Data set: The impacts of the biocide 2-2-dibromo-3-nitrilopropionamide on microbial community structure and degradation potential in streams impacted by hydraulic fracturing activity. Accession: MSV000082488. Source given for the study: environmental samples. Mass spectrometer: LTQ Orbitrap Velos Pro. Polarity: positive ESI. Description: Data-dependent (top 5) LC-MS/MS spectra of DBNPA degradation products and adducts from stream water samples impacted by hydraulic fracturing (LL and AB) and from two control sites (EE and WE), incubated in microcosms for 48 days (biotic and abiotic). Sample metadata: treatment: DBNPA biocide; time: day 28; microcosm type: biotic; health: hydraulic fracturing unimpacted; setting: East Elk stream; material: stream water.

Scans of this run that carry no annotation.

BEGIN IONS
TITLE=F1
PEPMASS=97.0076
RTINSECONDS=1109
78.997 100
97.008 14
END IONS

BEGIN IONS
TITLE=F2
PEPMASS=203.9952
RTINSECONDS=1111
65.909 4
80.055 4
85.969 5
96.069 4
105.998 5
109.048 6
110.051 6
120.024 100
137.078 4
138.034 4
169.110 11
174.081 4
174.149 6
180.208 4
END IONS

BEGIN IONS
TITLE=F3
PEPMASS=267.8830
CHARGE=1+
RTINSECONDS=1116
72.886 5
75.076 6
96.041 4
97.929 5
106.913 5
111.102 4
118.856 6
120.024 100
133.870 5
136.062 17
140.112 4
156.058 6
157.976 4
161.189 5
179.050 5
186.963 7
188.943 7
188.961 7
191.100 5
221.945 7
250.872 20
250.881 25
250.968 28
251.042 10
END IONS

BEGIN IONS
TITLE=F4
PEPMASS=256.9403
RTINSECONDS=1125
74.993 2
103.935 2
120.024 40
124.016 2
156.993 2
179.099 2
201.967 2
207.156 2
210.875 4
210.933 13
211.042 72
212.127 3
218.973 2
228.944 11
229.053 100
238.298 2
238.870 9
238.889 4
238.918 26
239.139 5
239.920 15
239.940 3
240.124 5
245.186 2
254.900 2
END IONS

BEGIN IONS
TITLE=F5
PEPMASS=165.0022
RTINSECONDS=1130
51.057 5
53.988 5
56.037 5
86.084 11
87.947 5
107.906 6
116.901 5
120.024 95
139.132 5
142.913 5
145.093 5
146.908 21
147.081 11
147.976 100
148.906 51
151.808 5
151.896 6
END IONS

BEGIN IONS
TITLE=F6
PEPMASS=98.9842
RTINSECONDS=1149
52.967 23
72.044 41
73.058 31
78.964 24
80.993 100
END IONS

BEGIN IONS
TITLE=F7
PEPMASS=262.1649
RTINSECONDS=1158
60.925 6
111.030 6
120.024 100
169.857 6
172.862 7
173.103 5
181.951 86
193.101 7
201.953 6
213.086 6
218.927 6
219.861 39
235.956 7
244.914 9
245.042 15
245.841 16
247.894 8
END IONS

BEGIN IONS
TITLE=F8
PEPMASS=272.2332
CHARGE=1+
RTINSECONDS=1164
78.873 6
78.907 7
111.098 6
120.024 100
155.882 7
165.049 6
180.110 6
181.185 7
193.930 15
199.086 6
199.219 6
223.065 7
226.928 71
226.961 8
243.997 28
244.938 15
253.897 11
253.981 13
255.170 34
END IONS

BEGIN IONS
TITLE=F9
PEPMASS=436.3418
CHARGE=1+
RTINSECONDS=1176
120.024 32
168.858 6
180.174 7
185.868 7
199.785 5
222.002 6
267.023 6
322.915 19
323.919 11
324.915 16
337.972 27
338.885 14
360.679 7
391.284 100
392.134 7
417.792 13
418.772 18
434.181 7
END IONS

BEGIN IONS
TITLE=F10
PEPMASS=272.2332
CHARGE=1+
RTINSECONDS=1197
84.070 5
96.019 4
113.107 6
120.024 58
174.869 4
193.930 13
194.082 6
195.090 6
209.851 5
228.002 5
229.981 100
230.989 49
245.995 29
255.171 6
255.912 9
255.980 15
256.020 8
256.173 7
END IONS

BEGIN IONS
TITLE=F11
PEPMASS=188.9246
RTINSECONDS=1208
97.917 2
110.858 3
120.024 18
127.964 3
129.102 100
142.986 5
143.154 8
145.042 75
147.081 3
149.996 2
159.046 2
161.037 3
171.117 4
176.204 3
177.871 3
END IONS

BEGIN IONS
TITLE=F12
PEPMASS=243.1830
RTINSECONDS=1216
120.024 3
123.117 3
173.123 9
181.930 4
193.139 100
196.954 17
197.961 2
215.152 19
224.993 4
225.160 2
225.977 6
226.144 4
227.936 4
END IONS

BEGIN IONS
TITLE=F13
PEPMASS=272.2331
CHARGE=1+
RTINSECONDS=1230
89.094 6
104.992 7
120.024 74
147.189 8
151.889 6
193.930 26
199.793 7
226.928 100
226.963 9
243.998 26
244.009 6
244.073 7
244.252 6
244.938 24
247.784 6
248.891 16
253.897 10
253.982 11
255.170 40
END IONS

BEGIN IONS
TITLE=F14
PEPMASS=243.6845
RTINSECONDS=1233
123.117 3
173.123 11
193.139 100
196.954 3
215.152 21
225.977 2
END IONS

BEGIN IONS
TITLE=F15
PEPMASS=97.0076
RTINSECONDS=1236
54.913 4
55.907 4
61.977 4
68.087 4
78.997 100
94.061 5
97.008 10
END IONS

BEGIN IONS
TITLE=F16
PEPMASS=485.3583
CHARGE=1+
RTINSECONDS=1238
120.023 10
123.069 2
151.827 2
153.892 2
154.150 3
172.200 3
184.170 68
185.173 53
202.107 8
203.110 3
231.141 3
302.196 37
303.172 3
303.200 48
309.381 3
313.160 2
316.234 3
326.276 3
345.238 4
346.242 9
385.270 28
386.273 100
411.047 3
415.977 3
425.309 3
460.123 3
465.438 3
475.499 3
END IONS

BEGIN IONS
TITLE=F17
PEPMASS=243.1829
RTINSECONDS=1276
120.024 4
123.117 3
173.123 9
181.930 9
193.139 100
196.954 32
197.961 5
198.969 4
214.964 4
215.152 18
224.993 6
225.977 11
226.144 4
227.936 8
238.973 2
END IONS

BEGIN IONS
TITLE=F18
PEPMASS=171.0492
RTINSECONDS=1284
58.996 11
63.057 11
70.036 13
77.872 12
79.009 13
91.034 12
92.946 12
120.024 100
136.006 19
138.971 14
140.100 11
144.079 13
152.904 63
153.067 12
153.092 20
154.050 67
165.116 13
END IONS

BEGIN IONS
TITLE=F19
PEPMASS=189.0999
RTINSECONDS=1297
50.929 4
52.008 3
61.049 4
75.019 4
77.062 3
87.067 4
108.068 32
110.885 4
114.842 4
114.991 4
115.894 4
120.024 32
129.866 4
140.979 4
143.994 6
145.042 100
155.968 5
END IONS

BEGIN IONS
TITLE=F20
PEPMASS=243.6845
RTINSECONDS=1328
81.070 3
84.081 3
103.095 3
120.023 9
123.117 64
124.120 3
128.107 4
163.037 2
173.123 10
181.930 10
184.170 4
193.139 100
196.954 39
197.961 3
198.969 3
214.964 4
215.152 24
224.993 16
225.065 2
225.977 27
226.144 6
227.935 10
238.972 6
END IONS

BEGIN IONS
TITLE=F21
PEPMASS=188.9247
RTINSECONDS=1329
54.024 3
68.046 4
95.991 4
104.987 3
119.995 5
120.024 27
127.964 4
142.987 4
143.155 10
145.042 100
146.931 4
151.076 4
159.164 4
186.854 3
186.858 3
END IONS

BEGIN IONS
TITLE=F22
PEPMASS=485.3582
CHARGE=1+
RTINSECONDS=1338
120.024 3
184.170 11
185.173 4
302.196 100
303.200 75
386.274 4
424.306 13
425.309 18
END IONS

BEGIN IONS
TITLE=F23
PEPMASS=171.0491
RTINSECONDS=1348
77.905 11
81.885 11
83.075 12
86.972 12
94.863 11
120.024 100
122.928 12
152.904 61
153.090 22
154.050 73
END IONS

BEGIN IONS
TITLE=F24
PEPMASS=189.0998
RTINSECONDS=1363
58.077 2
61.082 3
82.873 3
104.889 3
114.992 4
119.975 6
120.024 14
127.964 12
142.986 7
144.158 4
145.042 100
152.107 3
159.800 3
END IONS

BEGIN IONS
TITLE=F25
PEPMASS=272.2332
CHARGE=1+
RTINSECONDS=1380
80.890 2
89.076 2
120.024 15
144.113 2
194.081 5
195.089 7
203.899 3
228.001 4
229.981 100
230.989 51
237.907 2
256.062 3
258.790 2
END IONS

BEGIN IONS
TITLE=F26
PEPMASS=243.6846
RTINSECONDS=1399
81.070 3
84.081 3
103.095 5
108.044 4
120.023 9
123.117 76
124.120 7
128.107 7
173.123 10
181.930 16
184.170 4
193.139 100
196.954 53
197.963 3
198.970 5
209.164 5
214.965 5
215.152 19
224.993 28
225.064 4
225.160 3
225.977 39
226.144 10
227.935 13
238.973 11
239.869 2
240.989 4
241.970 3
END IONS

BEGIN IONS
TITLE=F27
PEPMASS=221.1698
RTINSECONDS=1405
56.021 9
108.859 9
120.024 96
123.117 100
126.978 9
141.881 11
146.835 10
171.126 22
176.886 11
177.155 9
193.032 21
201.050 9
202.909 17
203.143 12
END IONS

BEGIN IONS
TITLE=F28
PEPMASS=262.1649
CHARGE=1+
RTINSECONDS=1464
104.990 5
110.025 4
120.024 100
121.103 5
124.843 6
142.968 6
157.074 5
171.994 5
172.862 12
181.951 60
190.873 8
218.927 8
219.861 25
243.815 6
245.841 8
247.894 20
END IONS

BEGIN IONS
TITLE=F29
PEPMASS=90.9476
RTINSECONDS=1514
56.983 42
64.042 38
75.103 49
78.999 66
79.946 48
88.004 100
END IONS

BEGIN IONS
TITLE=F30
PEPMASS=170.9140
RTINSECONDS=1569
51.935 5
63.999 4
88.941 4
99.080 5
120.024 26
122.054 4
141.979 4
152.904 14
153.091 7
154.050 22
170.914 100
END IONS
